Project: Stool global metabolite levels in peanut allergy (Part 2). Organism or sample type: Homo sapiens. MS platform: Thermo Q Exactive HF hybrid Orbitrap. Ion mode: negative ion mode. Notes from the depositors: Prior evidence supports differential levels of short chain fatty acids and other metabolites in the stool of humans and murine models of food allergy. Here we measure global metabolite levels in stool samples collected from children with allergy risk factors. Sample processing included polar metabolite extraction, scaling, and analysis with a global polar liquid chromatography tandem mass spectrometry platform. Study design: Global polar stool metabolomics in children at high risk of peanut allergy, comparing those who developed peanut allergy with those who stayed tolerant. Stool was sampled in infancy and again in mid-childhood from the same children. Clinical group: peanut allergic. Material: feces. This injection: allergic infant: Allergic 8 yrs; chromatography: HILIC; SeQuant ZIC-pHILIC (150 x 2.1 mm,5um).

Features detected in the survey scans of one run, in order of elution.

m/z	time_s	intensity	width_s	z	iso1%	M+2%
132.066	587	5.5e4	13	-	-	-
271.130	587	4.7e4	24	-	-	-
91.039	587	4.6e4	15	-	-	-
144.066	587	4.2e4	18	-	-	-
118.050	587	3.9e4	14	-	-	-
94.996	587	3.7e4	35	-	-	-
286.188	587	3.6e4	17	-	-	-
240.036	587	3.3e4	12	-	-	-
175.024	588	3.8e4	42	-	-	-
166.957	588	3.3e4	21	-	-	-
283.078	590	2.0e5	20	-	-	-
236.077	590	1.7e5	14	1	10	11
239.056	590	1.0e5	13	1	14	-
96.976	590	4.3e4	14	-	-	-
221.045	591	1.0e5	11	-	-	-
161.056	591	5.6e4	12	-	-	-
119.034	591	5.2e4	12	-	-	-
321.119	591	4.2e4	34	-	-	-
195.050	591	3.4e4	19	-	-	-
101.023	592	1.8e5	55	-	-	-
190.072	592	1.1e5	31	-	-	-
74.993	592	1.1e5	21	-	-	-
147.029	592	8.2e4	12	-	-	-
279.108	592	6.8e4	38	-	-	-
220.082	592	5.7e4	41	-	-	-
144.030	592	4.6e4	21	-	-	-
115.039	592	4.3e4	25	-	-	-
165.040	594	9.7e4	29	-	-	-
292.104	594	9.1e4	22	-	-	-
201.076	594	7.8e4	20	-	-	-
258.182	594	5.9e4	18	-	-	-
90.027	594	5.6e4	51	-	-	-
279.109	594	5.5e4	25	-	-	-
233.103	594	5.4e4	30	-	-	-
196.061	594	5.2e4	15	-	-	-
129.055	594	4.9e4	18	-	-	-
397.135	594	4.4e4	97	-	-	-
199.097	594	3.5e4	17	-	-	-
198.077	594	3.4e4	16	-	-	-
193.071	595	7.6e4	14	-	-	-
131.034	595	6.5e4	37	-	-	-
114.055	595	5.7e4	27	-	-	-
157.050	595	4.8e4	18	-	-	-
253.057	595	4.3e4	11	-	-	-
222.098	595	4.2e4	15	-	-	-
185.045	595	3.3e4	25	-	-	-
113.024	597	1.1e5	25	-	-	-
258.098	597	9.9e4	14	-	-	-
144.102	597	8.6e4	16	-	-	-
239.077	597	8.5e4	18	-	-	-
76.969	597	3.5e4	27	-	-	-
158.118	598	1.9e5	14	1	7	-
203.092	598	1.4e5	13	-	-	-
99.044	598	1.1e5	16	-	-	-
224.056	599	1.6e5	13	-	-	-
209.045	599	9.1e4	16	-	-	-
322.114	599	6.3e4	43	-	-	-
248.077	599	4.1e4	24	-	-	-
347.109	599	3.7e4	24	-	-	-
187.061	599	3.4e4	34	-	-	-
217.119	601	1.2e5	15	-	-	-
128.071	601	1.0e5	14	-	-	-
247.064	601	7.6e4	11	-	-	-
188.092	601	7.4e4	13	-	-	-
96.976	601	4.7e4	42	-	-	-
172.102	601	4.7e4	12	-	-	-
295.104	601	3.7e4	26	-	-	-
289.140	601	3.6e4	17	-	-	-
316.151	601	3.5e4	33	-	-	-
164.038	602	1.5e5	13	-	-	-
123.901	602	1.1e5	14	-	-	-
194.043	602	9.9e4	12	-	-	-
229.131	602	9.2e4	14	-	-	-
171.066	602	8.2e4	28	-	-	-
145.061	602	6.3e4	14	-	-	-
273.109	602	6.0e4	18	-	-	-
268.075	602	4.4e4	26	-	-	-
144.066	602	4.4e4	14	-	-	-
241.035	602	4.0e4	11	-	-	-
125.898	602	3.6e4	21	-	-	-
242.052	602	3.6e4	18	-	-	-
98.024	602	3.5e4	15	-	-	-
94.997	602	3.3e4	14	-	-	-
288.073	604	8.1e4	17	-	-	-
258.109	604	5.8e4	18	-	-	-
129.055	604	5.2e4	15	-	-	-
359.158	604	5.2e4	14	-	-	-
253.072	604	4.9e4	14	-	-	-
202.083	604	4.3e4	15	-	-	-
74.993	605	9.9e4	14	-	-	-
256.059	605	7.2e4	14	-	-	-
94.029	607	8.6e4	18	-	-	-
91.039	607	5.5e4	15	-	-	-
92.021	607	3.7e4	21	-	-	-
290.125	607	3.7e4	14	-	-	-
204.124	607	3.7e4	21	-	-	-
243.051	608	7.8e4	28	-	-	-
307.067	608	4.8e4	26	-	-	-
244.094	609	4.3e4	18	-	-	-
96.951	610	8.2e4	10	-	-	-
